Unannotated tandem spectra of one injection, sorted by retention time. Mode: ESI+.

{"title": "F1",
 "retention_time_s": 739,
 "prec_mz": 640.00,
 "peak_list": {"495.267": 7,"371.120": 6,"370.123": 8,"369.122": 22,"355.070": 9,"332.332": 7,"313.114": 8,"301.060": 7,"300.063": 11,"299.062": 41,"297.102": 6,"296.104": 13,"295.103": 44,"281.052": 11,"241.093": 11,"240.096": 22,"239.095": 100,"227.041": 7,"227.022": 5,"226.044": 12,"225.043": 65,"223.082": 7,"222.085": 14,"221.085": 65,"184.074": 27,"167.056": 29,"150.045": 5,"149.045": 47,"120.089": 5,"119.086": 58,"118.123": 9,"117.070": 7,"95.086": 5,"91.055": 63,"86.097": 11,"81.071": 5}}

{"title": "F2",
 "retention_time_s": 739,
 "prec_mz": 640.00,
 "peak_list": {"495.267": 7,"370.124": 8,"369.122": 21,"355.069": 8,"332.331": 4,"313.114": 7,"301.059": 6,"300.063": 11,"299.062": 44,"296.104": 9,"295.103": 31,"281.051": 9,"241.093": 10,"240.096": 21,"239.095": 100,"227.042": 6,"227.022": 6,"226.044": 14,"225.043": 67,"223.082": 5,"222.085": 12,"221.085": 73,"184.074": 24,"168.056": 5,"167.056": 34,"151.042": 5,"149.045": 50,"120.089": 5,"119.086": 57,"118.123": 7,"117.071": 7,"107.050": 4,"92.058": 6,"91.055": 79,"86.097": 11,"81.071": 7}}

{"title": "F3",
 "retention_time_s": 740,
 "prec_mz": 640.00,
 "peak_list": {"495.267": 8,"371.123": 5,"370.123": 9,"369.122": 23,"355.070": 8,"332.332": 6,"313.115": 9,"301.060": 8,"300.063": 10,"299.062": 37,"296.104": 12,"295.103": 39,"281.051": 10,"241.092": 11,"240.096": 21,"239.095": 100,"227.042": 5,"227.020": 6,"226.044": 10,"225.043": 63,"223.082": 7,"222.085": 13,"221.085": 62,"184.074": 23,"167.056": 32,"149.045": 46,"120.089": 5,"119.086": 54,"118.123": 11,"117.070": 6,"107.050": 13,"95.086": 5,"92.058": 6,"91.055": 69,"86.097": 14,"81.071": 6}}

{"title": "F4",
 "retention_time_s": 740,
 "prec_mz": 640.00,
 "peak_list": {"495.266": 6,"370.122": 5,"369.121": 16,"355.070": 6,"332.330": 7,"313.114": 5,"301.059": 6,"300.063": 6,"299.062": 31,"296.105": 9,"295.104": 25,"281.052": 6,"241.093": 6,"240.096": 13,"239.095": 70,"227.041": 5,"226.043": 9,"225.043": 48,"223.082": 5,"222.085": 9,"221.085": 42,"184.074": 23,"167.056": 24,"149.060": 11,"149.045": 34,"149.024": 5,"120.089": 6,"119.086": 75,"118.123": 9,"117.070": 9,"107.050": 27,"95.086": 5,"92.058": 8,"91.055": 100,"86.097": 16,"81.071": 8}}

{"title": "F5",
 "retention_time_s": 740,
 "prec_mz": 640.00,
 "peak_list": {"551.328": 5,"495.266": 7,"369.122": 9,"360.363": 5,"355.071": 5,"332.331": 11,"300.063": 5,"299.062": 18,"296.105": 5,"295.104": 19,"264.269": 6,"241.093": 5,"240.096": 9,"239.095": 44,"226.044": 6,"225.043": 28,"222.086": 6,"221.085": 30,"184.074": 30,"167.056": 15,"149.060": 13,"149.045": 21,"149.024": 7,"120.089": 7,"119.086": 81,"118.123": 7,"117.070": 8,"107.050": 32,"95.086": 9,"93.070": 4,"92.058": 8,"91.055": 100,"86.097": 11,"85.102": 5,"83.086": 4,"81.071": 7}}

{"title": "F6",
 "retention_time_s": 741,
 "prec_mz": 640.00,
 "peak_list": {"551.332": 4,"495.269": 4,"369.122": 4,"332.332": 8,"299.062": 7,"295.103": 8,"264.269": 6,"239.095": 18,"225.043": 10,"221.085": 12,"184.074": 29,"167.056": 6,"149.060": 14,"149.045": 9,"149.024": 6,"120.089": 7,"119.086": 84,"118.123": 7,"117.070": 10,"107.050": 46,"95.086": 8,"95.050": 4,"92.058": 7,"91.055": 100,"86.097": 9,"85.102": 5,"83.086": 5,"81.071": 9}}

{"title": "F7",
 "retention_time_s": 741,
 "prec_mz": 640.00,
 "peak_list": {"551.329": 5,"495.267": 9,"369.122": 6,"360.363": 5,"332.332": 10,"299.062": 8,"295.104": 10,"264.269": 6,"240.096": 5,"239.095": 22,"225.043": 12,"221.085": 14,"184.074": 33,"167.056": 5,"149.060": 8,"149.045": 8,"149.024": 9,"120.090": 8,"119.086": 81,"118.123": 9,"117.070": 10,"109.102": 4,"107.050": 25,"96.996": 4,"95.086": 9,"93.070": 4,"92.058": 7,"91.055": 100,"89.061": 4,"86.097": 12,"85.102": 6,"83.086": 5,"81.071": 10}}

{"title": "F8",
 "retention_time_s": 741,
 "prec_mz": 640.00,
 "peak_list": {"551.326": 6,"495.268": 9,"369.123": 10,"332.331": 7,"299.062": 15,"296.105": 5,"295.103": 19,"281.051": 4,"241.093": 4,"240.096": 6,"239.095": 36,"226.043": 4,"225.043": 20,"222.085": 5,"221.085": 27,"184.074": 29,"167.056": 11,"149.045": 18,"149.024": 10,"120.089": 6,"119.086": 78,"118.123": 10,"117.070": 8,"109.102": 4,"107.050": 11,"95.086": 10,"93.071": 5,"92.058": 8,"91.055": 100,"89.061": 5,"86.097": 16,"85.102": 5,"83.086": 6,"81.071": 11}}

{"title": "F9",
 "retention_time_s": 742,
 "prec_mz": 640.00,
 "peak_list": {"551.329": 5,"495.267": 8,"371.121": 6,"370.123": 9,"369.122": 26,"355.070": 8,"332.332": 8,"313.114": 8,"300.062": 8,"299.062": 29,"297.101": 8,"296.104": 15,"295.103": 46,"281.051": 8,"241.092": 9,"240.096": 18,"239.095": 83,"226.044": 8,"225.043": 43,"223.083": 5,"222.085": 11,"221.085": 53,"184.074": 35,"167.056": 18,"149.045": 29,"149.024": 9,"120.089": 7,"119.086": 88,"118.123": 11,"117.070": 11,"107.050": 5,"95.086": 8,"92.058": 7,"91.055": 100,"86.097": 15,"81.071": 9}}

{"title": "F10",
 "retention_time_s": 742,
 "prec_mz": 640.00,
 "peak_list": {"371.120": 7,"370.123": 8,"369.122": 26,"355.071": 7,"332.332": 5,"313.113": 10,"301.061": 6,"300.063": 8,"299.062": 32,"297.100": 8,"296.104": 12,"295.103": 54,"281.051": 8,"241.092": 10,"240.096": 18,"239.095": 92,"227.021": 5,"226.043": 9,"225.043": 48,"223.082": 7,"222.085": 13,"221.085": 60,"184.074": 24,"167.056": 23,"149.045": 33,"149.024": 7,"120.089": 7,"119.086": 69,"118.123": 10,"117.070": 11,"95.086": 8,"92.058": 9,"91.055": 100,"86.097": 16,"85.102": 5,"81.070": 8}}

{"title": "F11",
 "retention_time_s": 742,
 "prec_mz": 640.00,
 "peak_list": {"495.267": 7,"371.120": 7,"370.123": 11,"369.122": 30,"355.070": 12,"332.331": 5,"313.114": 10,"301.060": 6,"300.063": 9,"299.062": 34,"297.102": 10,"296.104": 17,"295.103": 53,"281.051": 11,"241.092": 11,"240.096": 23,"239.095": 100,"227.041": 5,"226.044": 10,"225.043": 51,"223.083": 6,"222.085": 13,"221.085": 67,"184.074": 26,"167.056": 25,"149.045": 38,"149.025": 7,"120.089": 6,"119.086": 63,"118.123": 10,"117.070": 6,"95.086": 8,"92.058": 7,"91.055": 74,"86.097": 14,"81.071": 9}}

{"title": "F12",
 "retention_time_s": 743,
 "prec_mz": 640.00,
 "peak_list": {"495.265": 5,"370.124": 6,"369.122": 16,"355.070": 5,"332.333": 5,"313.115": 6,"300.063": 7,"299.062": 22,"297.102": 5,"296.104": 9,"295.104": 31,"264.269": 6,"241.093": 6,"240.096": 17,"239.095": 61,"226.043": 7,"225.043": 35,"222.085": 8,"221.084": 42,"184.074": 23,"167.055": 15,"149.045": 24,"149.024": 5,"120.089": 8,"119.086": 70,"118.123": 10,"117.070": 6,"95.086": 9,"93.070": 5,"92.058": 8,"91.055": 100,"86.097": 18,"85.102": 8,"83.086": 5,"81.071": 12}}

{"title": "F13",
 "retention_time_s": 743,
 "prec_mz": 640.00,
 "peak_list": {"495.266": 9,"370.123": 9,"369.123": 18,"355.071": 7,"341.306": 8,"332.332": 8,"313.115": 6,"300.062": 6,"299.062": 22,"296.104": 10,"295.103": 34,"241.092": 7,"240.096": 13,"239.095": 62,"226.044": 6,"225.043": 32,"222.086": 9,"221.085": 43,"184.074": 33,"167.056": 16,"149.045": 23,"149.024": 11,"120.089": 7,"119.086": 87,"118.123": 13,"117.070": 10,"109.102": 9,"97.102": 7,"95.086": 15,"95.050": 6,"92.058": 8,"91.055": 100,"86.097": 23,"85.102": 8,"83.086": 9,"81.071": 15}}

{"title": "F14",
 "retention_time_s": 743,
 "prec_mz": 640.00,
 "peak_list": {"551.331": 5,"495.269": 7,"369.121": 7,"360.364": 4,"341.306": 6,"332.332": 5,"299.061": 10,"295.103": 17,"264.269": 4,"240.096": 7,"239.095": 29,"226.045": 4,"225.043": 17,"222.087": 5,"221.085": 20,"184.073": 23,"167.055": 5,"149.045": 10,"149.024": 13,"120.089": 7,"119.086": 67,"118.123": 12,"117.070": 7,"109.102": 8,"97.102": 6,"95.086": 16,"95.050": 6,"93.071": 6,"92.058": 7,"91.055": 100,"89.060": 6,"86.097": 23,"85.102": 10,"83.086": 9,"81.071": 17}}

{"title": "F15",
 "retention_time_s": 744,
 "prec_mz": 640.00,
 "peak_list": {"551.328": 7,"495.267": 10,"369.122": 14,"360.363": 5,"341.305": 9,"332.331": 9,"299.062": 12,"296.104": 7,"295.103": 24,"264.269": 6,"240.096": 7,"239.095": 37,"225.043": 18,"221.085": 25,"184.074": 40,"167.056": 8,"149.045": 11,"149.024": 14,"120.089": 8,"119.086": 82,"118.123": 17,"117.070": 9,"109.102": 8,"98.985": 5,"97.102": 8,"96.996": 6,"95.086": 18,"95.050": 6,"93.070": 6,"92.058": 7,"91.055": 100,"89.060": 5,"86.097": 21,"85.102": 9,"83.086": 9,"81.071": 17}}

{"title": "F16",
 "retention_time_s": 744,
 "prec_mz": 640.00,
 "peak_list": {"495.266": 8,"370.123": 6,"369.122": 16,"341.306": 6,"332.331": 6,"299.062": 14,"297.102": 5,"296.104": 7,"295.103": 28,"240.096": 8,"239.095": 45,"225.043": 19,"222.086": 7,"221.084": 28,"184.074": 29,"167.056": 9,"149.045": 15,"149.023": 11,"120.089": 7,"119.086": 74,"118.123": 15,"117.070": 9,"109.101": 6,"98.985": 5,"97.102": 6,"96.996": 5,"95.086": 14,"95.050": 7,"93.071": 5,"92.058": 7,"91.055": 100,"89.060": 5,"86.097": 19,"85.102": 7,"83.086": 8,"81.071": 14}}

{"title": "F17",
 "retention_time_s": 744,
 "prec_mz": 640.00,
 "peak_list": {"495.266": 9,"371.121": 7,"370.124": 11,"369.123": 29,"355.072": 6,"332.331": 8,"313.114": 8,"300.063": 6,"299.062": 25,"297.102": 9,"296.104": 15,"295.104": 49,"241.092": 7,"240.096": 14,"239.095": 71,"226.044": 6,"225.043": 31,"222.085": 11,"221.085": 54,"184.074": 30,"167.056": 14,"149.045": 24,"149.024": 18,"120.089": 6,"119.086": 82,"118.123": 15,"117.070": 9,"109.102": 7,"96.996": 6,"95.086": 13,"92.058": 7,"91.055": 100,"86.097": 21,"85.102": 7,"83.086": 6,"81.071": 14}}

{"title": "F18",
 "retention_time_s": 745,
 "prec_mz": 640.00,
 "peak_list": {"495.265": 6,"370.123": 11,"369.122": 30,"355.071": 6,"332.332": 8,"313.114": 8,"300.063": 7,"299.062": 24,"297.101": 10,"296.105": 15,"295.104": 46,"281.052": 6,"241.092": 7,"240.096": 16,"239.095": 73,"225.043": 31,"223.082": 6,"222.085": 10,"221.085": 48,"184.074": 30,"167.056": 15,"149.045": 24,"149.024": 11,"120.089": 7,"119.086": 76,"118.123": 15,"117.070": 8,"109.102": 6,"95.086": 12,"92.058": 6,"91.055": 100,"89.060": 7,"86.097": 20,"85.102": 6,"83.086": 6,"81.071": 11}}

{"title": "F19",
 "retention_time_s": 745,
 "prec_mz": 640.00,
 "peak_list": {"370.124": 8,"369.123": 26,"355.071": 6,"332.332": 6,"313.113": 6,"300.062": 7,"299.062": 20,"297.101": 7,"296.105": 11,"295.103": 36,"281.051": 6,"241.091": 7,"240.096": 13,"239.095": 55,"225.043": 24,"222.085": 10,"221.085": 37,"184.074": 24,"167.056": 12,"149.045": 17,"149.024": 12,"120.089": 7,"119.086": 80,"118.123": 12,"117.070": 8,"109.102": 5,"97.102": 6,"95.086": 13,"93.071": 6,"92.058": 9,"91.055": 100,"89.061": 5,"86.097": 20,"85.102": 5,"83.086": 6,"81.071": 13}}

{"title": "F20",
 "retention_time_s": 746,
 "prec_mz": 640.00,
 "peak_list": {"551.333": 5,"495.266": 6,"370.124": 5,"369.123": 16,"332.332": 6,"299.062": 13,"297.102": 5,"296.105": 9,"295.104": 26,"281.053": 5,"240.097": 9,"239.095": 41,"225.043": 16,"222.086": 5,"221.085": 28,"184.074": 26,"167.056": 6,"149.045": 11,"149.024": 11,"120.089": 9,"119.086": 73,"118.123": 16,"117.071": 8,"109.102": 7,"97.102": 6,"96.996": 5,"95.086": 13,"95.050": 5,"93.071": 5,"92.058": 7,"91.055": 100,"89.061": 5,"86.097": 20,"85.102": 6,"83.086": 7,"81.071": 13}}

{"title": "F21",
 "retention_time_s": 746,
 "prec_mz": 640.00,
 "peak_list": {"551.330": 5,"495.266": 8,"369.122": 13,"332.331": 9,"299.062": 10,"296.103": 5,"295.103": 20,"240.096": 6,"239.095": 30,"225.043": 12,"221.085": 19,"184.074": 30,"167.056": 6,"149.045": 8,"149.024": 14,"120.089": 6,"119.086": 73,"118.123": 18,"117.070": 9,"109.102": 7,"107.086": 4,"98.985": 5,"97.102": 6,"97.066": 5,"96.996": 5,"95.086": 12,"95.050": 8,"93.070": 6,"92.058": 8,"91.055": 100,"89.060": 5,"86.097": 20,"85.102": 7,"83.086": 9,"81.071": 16}}

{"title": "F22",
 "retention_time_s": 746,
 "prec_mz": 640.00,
 "peak_list": {"607.393": 4,"551.330": 5,"495.265": 8,"370.123": 4,"369.122": 11,"332.331": 6,"299.062": 10,"296.103": 6,"295.103": 21,"240.096": 7,"239.095": 30,"225.043": 10,"221.085": 18,"184.074": 27,"167.055": 5,"149.045": 8,"149.024": 15,"120.089": 6,"119.086": 73,"118.123": 16,"117.070": 9,"109.102": 7,"98.985": 4,"97.101": 6,"96.996": 5,"95.086": 16,"95.050": 9,"93.070": 7,"92.058": 8,"91.055": 100,"89.061": 6,"86.097": 19,"85.102": 7,"83.086": 8,"81.071": 16}}

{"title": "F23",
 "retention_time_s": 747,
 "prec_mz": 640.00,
 "peak_list": {"551.331": 6,"495.267": 8,"370.123": 7,"369.122": 20,"332.331": 10,"299.061": 13,"297.101": 5,"296.104": 9,"295.103": 31,"241.092": 5,"240.096": 9,"239.095": 42,"225.043": 15,"222.085": 5,"221.085": 27,"184.073": 33,"167.056": 6,"149.045": 11,"149.024": 17,"120.089": 7,"119.086": 81,"118.123": 18,"117.070": 9,"109.102": 8,"97.102": 7,"96.996": 6,"95.086": 15,"95.050": 7,"93.070": 6,"92.058": 7,"91.055": 100,"89.060": 6,"86.097": 20,"85.102": 6,"83.086": 8,"81.071": 15}}

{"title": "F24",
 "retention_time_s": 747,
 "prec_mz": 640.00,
 "peak_list": {"551.329": 5,"495.268": 6,"371.120": 5,"370.123": 8,"369.122": 19,"355.070": 4,"332.331": 7,"299.062": 12,"297.101": 5,"296.103": 8,"295.103": 31,"240.096": 9,"239.095": 37,"225.043": 11,"222.085": 7,"221.085": 27,"184.074": 24,"167.056": 5,"149.045": 11,"149.024": 13,"120.089": 7,"119.086": 74,"118.123": 14,"117.070": 11,"109.102": 8,"96.996": 5,"95.086": 13,"95.050": 6,"93.070": 7,"92.058": 7,"91.055": 100,"89.060": 5,"86.097": 21,"85.102": 8,"83.086": 8,"81.071": 15}}

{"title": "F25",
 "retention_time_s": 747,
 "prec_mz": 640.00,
 "peak_list": {"495.266": 7,"371.120": 5,"370.123": 7,"369.122": 20,"355.069": 5,"332.332": 4,"299.061": 12,"296.105": 8,"295.103": 29,"241.092": 4,"240.096": 8,"239.095": 40,"225.043": 14,"222.085": 5,"221.084": 28,"184.074": 28,"167.056": 5,"149.045": 10,"149.024": 13,"120.089": 8,"119.086": 77,"118.123": 15,"117.070": 9,"109.102": 5,"97.102": 5,"96.996": 5,"95.086": 12,"95.050": 6,"93.070": 5,"92.058": 6,"91.055": 100,"89.060": 5,"86.097": 20,"85.102": 6,"83.086": 6,"81.071": 13}}

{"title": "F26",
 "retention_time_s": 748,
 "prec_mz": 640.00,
 "peak_list": {"495.264": 6,"370.125": 5,"369.122": 14,"332.331": 6,"299.062": 10,"296.105": 6,"295.103": 22,"240.095": 5,"239.095": 32,"225.043": 10,"221.085": 19,"184.073": 24,"167.056": 5,"149.045": 9,"149.024": 14,"120.089": 7,"119.086": 76,"118.123": 15,"117.070": 9,"109.102": 5,"97.102": 5,"96.996": 6,"95.086": 13,"95.050": 7,"93.071": 7,"92.058": 8,"91.055": 100,"89.060": 6,"86.097": 22,"85.102": 8,"83.086": 9,"81.071": 16}}

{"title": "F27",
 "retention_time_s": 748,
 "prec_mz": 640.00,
 "peak_list": {"495.266": 5,"369.123": 5,"295.103": 9,"239.095": 12,"221.085": 8,"184.074": 16,"149.024": 7,"120.089": 9,"119.086": 82,"118.123": 7,"117.070": 9,"109.101": 5,"96.996": 4,"95.086": 8,"95.050": 4,"93.070": 5,"92.058": 8,"91.055": 100,"89.060": 4,"86.097": 12,"85.102": 5,"83.086": 5,"81.071": 11}}

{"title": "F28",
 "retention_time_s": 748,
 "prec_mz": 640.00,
 "peak_list": {"495.265": 5,"369.123": 6,"332.332": 4,"295.103": 7,"239.095": 11,"221.085": 7,"184.073": 14,"149.024": 8,"120.089": 8,"119.086": 83,"118.123": 7,"117.070": 9,"109.102": 6,"96.996": 5,"95.086": 10,"95.050": 5,"93.071": 6,"92.058": 8,"91.055": 100,"86.097": 10,"85.102": 4,"83.086": 6,"81.071": 12}}

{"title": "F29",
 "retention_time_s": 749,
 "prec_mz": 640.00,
 "peak_list": {"495.267": 5,"369.123": 7,"332.331": 6,"295.103": 12,"239.095": 12,"221.085": 9,"184.074": 15,"149.023": 9,"120.089": 8,"119.086": 80,"118.123": 7,"117.070": 9,"109.102": 5,"97.102": 4,"96.996": 5,"95.086": 12,"95.050": 6,"93.070": 6,"92.058": 8,"91.055": 100,"89.060": 5,"86.097": 11,"85.102": 4,"83.086": 7,"81.071": 12}}

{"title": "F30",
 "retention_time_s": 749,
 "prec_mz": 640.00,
 "peak_list": {"495.266": 5,"369.122": 8,"332.331": 7,"299.063": 5,"295.104": 12,"239.095": 14,"221.085": 11,"184.074": 16,"149.024": 8,"120.089": 8,"119.086": 84,"118.123": 8,"117.070": 9,"109.102": 5,"97.102": 4,"96.996": 5,"95.086": 11,"95.050": 5,"93.071": 4,"92.058": 8,"91.055": 100,"89.060": 5,"86.097": 11,"85.102": 5,"83.086": 6,"81.071": 13}}

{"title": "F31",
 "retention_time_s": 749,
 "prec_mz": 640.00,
 "peak_list": {"495.266": 4,"369.122": 5,"332.330": 6,"295.104": 8,"239.095": 11,"221.085": 9,"184.073": 12,"149.023": 8,"120.089": 7,"119.086": 74,"118.123": 6,"117.070": 8,"109.102": 5,"95.086": 9,"95.050": 4,"93.070": 4,"92.058": 9,"91.055": 100,"89.061": 4,"86.097": 13,"85.102": 4,"83.086": 5,"81.071": 12}}

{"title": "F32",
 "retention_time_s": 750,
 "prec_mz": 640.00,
 "peak_list": {"495.267": 4,"369.122": 6,"332.332": 7,"295.103": 9,"239.095": 10,"221.085": 7,"184.074": 16,"149.023": 8,"120.089": 7,"119.086": 77,"118.123": 7,"117.070": 8,"109.102": 7,"107.086": 4,"97.102": 4,"96.996": 5,"95.086": 13,"95.050": 6,"93.071": 6,"92.058": 7,"91.055": 100,"86.097": 11,"85.102": 6,"83.086": 6,"81.071": 17}}

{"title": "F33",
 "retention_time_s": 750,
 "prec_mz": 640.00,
 "peak_list": {"495.267": 5,"332.333": 6,"295.103": 7,"239.095": 7,"221.084": 5,"184.074": 13,"149.024": 9,"120.089": 8,"119.086": 76,"118.123": 8,"117.071": 8,"109.102": 6,"107.086": 4,"96.996": 5,"95.086": 15,"95.050": 6,"93.071": 6,"92.058": 8,"91.055": 100,"89.060": 4,"86.097": 9,"85.102": 6,"83.086": 8,"81.071": 20}}

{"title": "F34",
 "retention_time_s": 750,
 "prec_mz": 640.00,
 "peak_list": {"495.267": 4,"369.122": 5,"332.331": 5,"295.103": 6,"239.095": 6,"221.084": 4,"184.074": 15,"149.023": 9,"120.089": 8,"119.086": 82,"118.123": 8,"117.070": 9,"109.102": 5,"96.996": 6,"95.086": 12,"95.050": 6,"93.070": 5,"92.058": 7,"91.055": 100,"86.097": 10,"85.102": 5,"83.086": 6,"81.071": 14}}

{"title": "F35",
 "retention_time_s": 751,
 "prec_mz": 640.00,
 "peak_list": {"295.104": 4,"239.095": 5,"184.074": 11,"149.024": 8,"120.089": 7,"119.086": 75,"118.123": 7,"117.070": 8,"109.102": 5,"96.996": 5,"95.086": 11,"95.050": 5,"93.070": 6,"92.058": 7,"91.055": 100,"86.097": 9,"85.102": 5,"83.086": 6,"81.071": 14}}

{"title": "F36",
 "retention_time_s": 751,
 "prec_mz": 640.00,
 "peak_list": {"239.095": 6,"184.074": 13,"149.023": 9,"120.089": 7,"119.086": 78,"118.123": 6,"117.070": 9,"109.102": 5,"96.996": 5,"95.086": 11,"95.050": 4,"93.071": 5,"92.058": 8,"91.055": 100,"86.097": 10,"85.102": 4,"83.086": 5,"81.071": 12}}

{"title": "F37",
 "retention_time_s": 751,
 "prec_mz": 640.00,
 "peak_list": {"184.073": 12,"149.023": 9,"120.089": 8,"119.086": 80,"118.123": 8,"117.070": 9,"109.101": 5,"96.996": 5,"95.086": 11,"95.050": 5,"93.070": 5,"92.058": 7,"91.055": 100,"86.097": 11,"85.102": 4,"83.086": 6,"81.071": 11}}

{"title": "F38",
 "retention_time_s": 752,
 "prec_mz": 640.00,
 "peak_list": {"332.331": 5,"184.074": 12,"149.024": 9,"120.089": 7,"119.086": 76,"118.123": 6,"117.070": 9,"109.102": 6,"96.996": 5,"95.086": 11,"95.050": 5,"93.070": 5,"92.058": 6,"91.055": 100,"89.060": 4,"86.097": 9,"85.102": 4,"83.086": 6,"81.071": 12}}

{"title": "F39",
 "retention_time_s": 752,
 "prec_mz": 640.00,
 "peak_list": {"495.266": 4,"332.331": 7,"184.074": 16,"149.024": 11,"120.089": 8,"119.086": 78,"118.123": 9,"117.070": 8,"109.102": 7,"97.102": 5,"96.996": 7,"95.086": 13,"95.050": 6,"93.070": 5,"92.058": 7,"91.055": 100,"89.060": 4,"86.097": 10,"85.102": 6,"83.086": 6,"81.071": 14}}

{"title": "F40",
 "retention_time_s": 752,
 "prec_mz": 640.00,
 "peak_list": {"495.266": 5,"332.331": 6,"184.074": 15,"149.023": 8,"120.089": 7,"119.086": 82,"118.123": 10,"117.070": 9,"109.102": 5,"96.996": 5,"95.086": 11,"95.050": 5,"93.070": 6,"92.058": 8,"91.055": 100,"89.061": 5,"86.097": 11,"85.102": 5,"83.086": 6,"81.071": 13}}

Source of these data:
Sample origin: Ovis aries
Mass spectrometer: SYNAPT G2 HDMS (Waters)
Preparation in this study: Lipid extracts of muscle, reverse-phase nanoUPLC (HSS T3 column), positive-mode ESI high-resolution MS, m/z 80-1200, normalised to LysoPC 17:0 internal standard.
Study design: Sheep infraspinatus muscle was studied after tendon release to test how nandrolone affects lipid accumulation and fatty infiltration. Animals were untreated controls or given nandrolone weekly until sacrifice (N22W) or starting at tendon repair (N6W). Lipid profiles were measured by LC-MS in two muscle sample types.
Sample: material: infraspinatus muscle; treatment: nandrolone weekly until sacrifice (22 weeks); method: nanoUPLC reverse phase, positive ESI, Synapt G2 HDMS
Dataset: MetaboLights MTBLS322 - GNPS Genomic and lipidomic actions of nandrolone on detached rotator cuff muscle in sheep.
